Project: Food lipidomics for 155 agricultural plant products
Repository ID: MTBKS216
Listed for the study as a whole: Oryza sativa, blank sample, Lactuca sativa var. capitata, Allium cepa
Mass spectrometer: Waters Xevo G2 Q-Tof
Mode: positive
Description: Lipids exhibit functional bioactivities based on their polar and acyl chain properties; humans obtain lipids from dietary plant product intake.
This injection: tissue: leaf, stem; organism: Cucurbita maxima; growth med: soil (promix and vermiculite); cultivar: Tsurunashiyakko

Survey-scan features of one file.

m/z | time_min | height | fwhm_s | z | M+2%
710.481 | 12.57 | 4.3e2 | 2 | - | -
169.135 | 12.58 | 4.0e2 | 2 | - | -
241.202 | 12.58 | 4.4e2 | 2 | - | -
690.504 | 12.59 | 6.6e2 | 2 | - | -
671.460 | 12.59 | 4.0e2 | 1 | - | -
1050.983 | 12.60 | 5.2e2 | 2 | - | -
688.494 | 12.60 | 1.2e3 | 1 | - | -
129.100 | 12.60 | 5.0e2 | 3 | - | -
156.119 | 12.61 | 3.6e2 | 2 | - | -
756.549 | 12.61 | 3.0e2 | 3 | - | -
696.469 | 12.61 | 3.0e2 | 2 | - | -
170.130 | 12.61 | 1.5e3 | 21 | - | -
147.932 | 12.61 | 1.4e3 | 3 | - | -
190.957 | 12.61 | 9.4e2 | 3 | - | -
279.164 | 12.61 | 3.8e2 | 3 | - | -
241.207 | 12.62 | 3.0e2 | 3 | - | -
190.960 | 12.63 | 9.1e2 | 9 | - | -
710.460 | 12.63 | 5.5e2 | 2 | - | -
690.495 | 12.63 | 5.2e2 | 1 | - | -
693.438 | 12.63 | 4.8e2 | 4 | - | -
671.468 | 12.63 | 3.9e2 | 1 | - | -
714.513 | 12.63 | 4.3e2 | 5 | - | -
719.459 | 12.64 | 3.0e2 | 2 | - | -
170.126 | 12.66 | 7.8e2 | 3 | - | -
118.086 | 12.66 | 3.3e2 | 7 | - | -
129.097 | 12.66 | 2.9e2 | 3 | - | -
149.934 | 12.66 | 8.3e2 | 3 | - | -
712.491 | 12.66 | 7.4e2 | 5 | - | -
711.456 | 12.66 | 3.0e2 | 2 | - | -
171.152 | 12.68 | 4.1e2 | 2 | - | -
209.082 | 12.68 | 3.2e2 | 1 | - | -
693.445 | 12.68 | 8.0e2 | 4 | - | -
710.467 | 12.68 | 6.9e2 | 3 | - | -
671.474 | 12.69 | 3.1e2 | 6 | - | -
241.197 | 12.70 | 3.9e2 | 2 | - | -
690.508 | 12.70 | 1.1e3 | 4 | - | -
130.050 | 12.70 | 4.7e2 | 3 | - | -
575.506 | 12.70 | 4.4e2 | 1 | - | -
712.492 | 12.71 | 6.6e2 | 1 | - | -
170.130 | 12.72 | 9.5e2 | 10 | - | -
129.104 | 12.72 | 3.7e2 | 2 | - | -
716.505 | 12.72 | 3.4e2 | 1 | - | -
695.451 | 12.72 | 3.4e2 | 3 | - | -
209.083 | 12.72 | 5.2e2 | 2 | - | -
692.506 | 12.72 | 3.2e2 | 1 | - | -
718.525 | 12.73 | 3.3e2 | 2 | - | -
573.472 | 12.74 | 5.8e2 | 1 | - | -
171.148 | 12.74 | 4.6e2 | 4 | - | -
693.437 | 12.75 | 3.9e2 | 2 | 1 | -
688.476 | 12.75 | 1.3e3 | 1 | - | -
714.500 | 12.75 | 4.7e2 | 8 | - | -
171.154 | 12.75 | 3.8e2 | 3 | - | -
167.035 | 12.76 | 4.0e2 | 2 | - | -
710.501 | 12.76 | 3.3e2 | 3 | - | -
188.959 | 12.76 | 8.7e2 | 4 | - | -
711.477 | 12.76 | 4.3e2 | 2 | - | -
715.504 | 12.76 | 4.0e2 | 3 | - | -
149.022 | 12.77 | 6.3e2 | 2 | - | -
673.473 | 12.78 | 4.8e2 | 3 | - | -
712.503 | 12.78 | 4.7e2 | 3 | - | -
129.104 | 12.78 | 3.4e2 | 2 | - | -
169.134 | 12.78 | 3.0e2 | 3 | - | -
190.956 | 12.78 | 6.2e2 | 5 | - | -
391.286 | 12.78 | 6.1e2 | 5 | - | -
207.158 | 12.79 | 5.1e2 | 2 | - | -
712.487 | 12.80 | 8.0e2 | 4 | - | -
688.478 | 12.80 | 9.4e2 | 2 | - | -
573.485 | 12.80 | 4.3e2 | 2 | - | -
671.455 | 12.80 | 3.2e2 | 2 | - | -
149.030 | 12.81 | 3.4e2 | 3 | - | -
716.511 | 12.81 | 3.4e2 | 5 | - | -
691.494 | 12.81 | 3.2e2 | 4 | - | -
139.050 | 12.82 | 6.0e2 | 2 | - | -
711.444 | 12.82 | 3.7e2 | 2 | - | -
241.207 | 12.82 | 3.4e2 | 2 | - | -
695.452 | 12.83 | 4.6e2 | 2 | - | -
692.516 | 12.83 | 4.4e2 | 1 | - | -
713.489 | 12.83 | 3.0e2 | 2 | - | -
190.961 | 12.83 | 9.9e2 | 4 | - | -
188.961 | 12.83 | 9.1e2 | 3 | - | -
573.476 | 12.84 | 3.9e2 | 3 | - | -
713.502 | 12.86 | 3.7e2 | 2 | - | -
691.510 | 12.86 | 3.1e2 | 3 | - | -
711.494 | 12.86 | 3.1e2 | 2 | - | -
171.147 | 12.87 | 5.0e2 | 2 | - | -
716.535 | 12.87 | 3.6e2 | 2 | - | -
147.934 | 12.88 | 1.1e3 | 9 | - | -
712.489 | 12.88 | 7.1e2 | 5 | - | -
756.549 | 12.88 | 4.9e2 | 2 | - | -
671.464 | 12.88 | 4.0e2 | 8 | - | -
710.481 | 12.88 | 6.0e2 | 2 | - | -
792.566 | 12.89 | 7.3e2 | 3 | - | -
129.105 | 12.89 | 3.9e2 | 3 | - | -
716.521 | 12.89 | 5.2e2 | 4 | - | -
778.561 | 12.89 | 3.6e2 | 2 | - | -
709.412 | 12.89 | 3.3e2 | 3 | - | -
200.056 | 12.90 | 9.2e2 | 2 | - | -
689.477 | 12.90 | 5.8e2 | 1 | - | -
797.514 | 12.90 | 3.6e2 | 5 | - | -
149.023 | 12.91 | 3.6e2 | 1 | - | -
